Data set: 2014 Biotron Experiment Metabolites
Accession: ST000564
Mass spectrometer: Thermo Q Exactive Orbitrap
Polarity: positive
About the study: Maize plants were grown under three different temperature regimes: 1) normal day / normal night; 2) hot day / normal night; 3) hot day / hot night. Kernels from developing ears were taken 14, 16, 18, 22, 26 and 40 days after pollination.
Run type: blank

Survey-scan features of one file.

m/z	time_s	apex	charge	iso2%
83.061	508	1.2e7	-	-
90.527	510	4.9e6	-	-
89.507	510	8.0e5	-	-
102.034	512	3.5e7	-	-
110.021	513	9.8e6	-	-
81.521	513	4.2e6	-	-
89.507	513	8.1e5	-	-
172.133	514	1.0e6	1	-
194.115	514	1.8e6	1	-
83.061	515	1.2e7	-	-
90.527	517	4.8e6	-	-
81.521	517	4.1e6	-	-
90.527	518	4.9e6	-	-
89.507	518	8.0e5	-	-
110.522	518	7.9e5	-	-
167.013	519	6.1e6	-	-
83.061	520	1.2e7	-	-
212.119	520	9.6e5	1	-
102.035	521	3.5e7	-	-
90.527	521	4.7e6	-	-
81.521	521	4.3e6	-	-
89.507	521	7.8e5	-	-
83.061	522	1.2e7	-	-
102.034	524	3.7e7	-	-
81.521	524	4.5e6	-	-
90.527	525	4.7e6	-	-
83.061	527	1.2e7	-	-
102.034	528	3.7e7	-	-
90.527	528	4.6e6	-	-
81.521	528	4.5e6	-	-
89.507	530	7.4e5	-	-
90.527	530	4.4e6	-	-
83.061	531	1.2e7	-	-
90.527	532	4.6e6	-	-
104.031	532	9.7e5	-	-
83.061	533	1.2e7	-	-
110.522	534	7.4e5	-	-
89.507	535	7.5e5	-	-
83.061	535	1.2e7	-	-
185.115	535	2.5e6	1	-
163.133	535	1.5e6	1	-
83.061	536	1.4e7	-	-
111.541	536	6.3e5	-	-
102.034	537	3.4e7	-	-
90.527	537	4.4e6	-	-
90.527	538	4.3e6	-	-
102.034	539	3.4e7	1	-
89.507	539	7.5e5	-	-
81.521	541	4.1e6	-	-
102.034	541	3.4e7	-	-
89.507	542	7.4e5	-	-
83.061	543	1.3e7	-	-
239.089	544	1.5e6	1	-
89.507	544	7.6e5	-	-
81.521	545	4.2e6	-	-
102.034	545	3.5e7	-	-
102.034	546	3.5e7	-	-
89.507	546	7.7e5	-	-
83.061	547	1.3e7	-	-
90.527	548	4.3e6	-	-
89.507	551	7.6e5	-	-
83.061	552	1.3e7	-	-
102.533	554	5.8e5	1	-
83.061	557	1.4e7	-	-
89.507	557	7.8e5	-	-
102.034	558	3.6e7	-	-
90.527	558	4.3e6	-	-
88.076	558	9.6e5	-	-
81.521	558	4.1e6	-	-
102.536	558	3.4e6	-	-
110.522	558	7.6e5	-	-
81.521	560	4.1e6	-	-
90.527	560	4.1e6	-	-
83.061	561	1.4e7	-	-
83.061	563	1.6e7	-	-
111.040	563	7.4e6	-	-
102.034	566	3.4e7	-	-
81.521	566	4.1e6	-	-
83.061	568	1.5e7	-	-
90.527	569	3.8e6	-	-
94.046	569	1.5e6	-	-
89.507	569	8.2e5	-	-
110.021	570	9.2e6	-	-
81.521	570	4.1e6	-	-
102.034	571	3.6e7	-	-
208.039	571	1.6e6	-	-
110.522	571	7.1e5	-	-
251.162	571	1.1e6	1	-
89.507	572	7.2e5	-	-
102.034	573	3.4e7	-	-
101.072	573	3.2e6	-	-
89.507	575	7.4e5	-	-
213.110	575	5.6e5	-	-
81.521	576	4.2e6	-	-
89.507	576	6.2e5	-	-
102.035	576	3.4e7	-	-
89.507	578	6.7e5	-	-
81.521	578	4.1e6	-	-
89.507	580	6.7e5	-	-
83.061	580	1.4e7	-	-
89.507	581	7.4e5	-	-
81.521	582	4.0e6	-	-
90.527	582	3.8e6	-	-
102.034	582	3.4e7	-	-
83.061	583	1.4e7	-	-
90.527	584	3.7e6	-	-
90.527	585	3.7e6	-	-
81.521	586	4.0e6	-	-
102.035	587	3.5e7	-	-
110.021	587	8.8e6	-	-
110.522	587	6.9e5	-	-
89.507	588	7.8e5	-	-
110.522	589	6.9e5	-	-
83.061	590	1.5e7	-	-
90.527	591	3.5e6	-	-
89.507	591	6.8e5	-	-
102.034	592	3.3e7	-	-
102.034	593	3.4e7	-	-
90.527	593	3.6e6	-	-
233.079	593	9.6e5	1	-
89.507	594	7.1e5	-	-
83.061	594	1.5e7	-	-
90.527	595	3.5e6	-	-
89.507	598	6.7e5	-	-
101.072	598	3.9e6	-	-
89.507	599	6.0e5	-	-
110.522	600	6.3e5	-	-
81.521	601	3.7e6	-	-
81.521	603	3.7e6	-	-
110.522	603	7.1e5	-	-
90.527	604	3.4e6	-	-
89.507	604	6.5e5	-	-
83.061	605	1.5e7	-	-
89.507	605	6.6e5	-	-
81.521	606	3.7e6	-	-
102.034	607	3.4e7	-	-
122.548	607	1.6e7	1	3
123.049	607	1.8e6	-	-
222.147	609	5.4e5	1	-
89.507	609	6.1e5	-	-
83.061	610	1.6e7	-	-
81.521	610	3.7e6	-	-
90.527	610	3.5e6	-	-
110.522	610	6.5e5	-	-
83.061	612	1.7e7	-	-
102.034	616	3.4e7	-	-
81.521	616	3.9e6	-	-
89.507	616	5.9e5	-	-
101.072	617	4.5e6	-	-
110.522	618	6.2e5	-	-
213.146	619	2.9e6	1	-
191.164	619	1.1e6	1	-
101.072	621	4.7e6	-	-
89.507	622	5.8e5	-	-
90.527	622	3.0e6	-	-
102.034	622	3.1e7	-	-
81.521	622	3.7e6	-	-
83.061	624	1.7e7	-	-
101.072	624	4.8e6	-	-
110.522	624	6.3e5	-	-
81.521	625	3.5e6	-	-
110.522	625	6.1e5	-	-
193.974	627	6.2e5	-	-
102.034	628	3.1e7	-	-
110.522	628	6.4e5	-	-
83.061	629	1.6e7	-	-
89.507	629	5.5e5	-	-
81.521	630	3.4e6	-	-
90.527	630	2.8e6	-	-
83.061	630	1.7e7	-	-
101.072	630	5.0e6	-	-
89.507	631	6.1e5	-	-
90.527	631	2.9e6	-	-
110.522	631	6.1e5	-	-
83.061	632	1.7e7	-	-
89.507	633	5.3e5	-	-
90.527	633	2.8e6	-	-
90.527	635	2.8e6	-	-
110.522	635	5.6e5	-	-
83.061	635	1.8e7	-	-
81.521	636	3.4e6	-	-
102.034	636	3.0e7	-	-
89.507	637	5.7e5	-	-
110.522	639	5.6e5	-	-
101.072	640	5.3e6	-	-
81.521	641	3.5e6	-	-
131.534	641	6.4e5	-	-
110.522	641	5.4e5	-	-
244.191	642	1.2e6	1	-
90.527	642	2.7e6	-	-
102.034	643	3.0e7	-	-
83.061	644	1.9e7	-	-
110.522	645	5.8e5	-	-
102.034	646	2.9e7	-	-
81.521	646	3.3e6	-	-
89.507	646	5.7e5	-	-
101.072	647	5.4e6	-	-
110.522	648	5.7e5	-	-
89.507	648	5.5e5	-	-
101.072	650	5.5e6	-	-
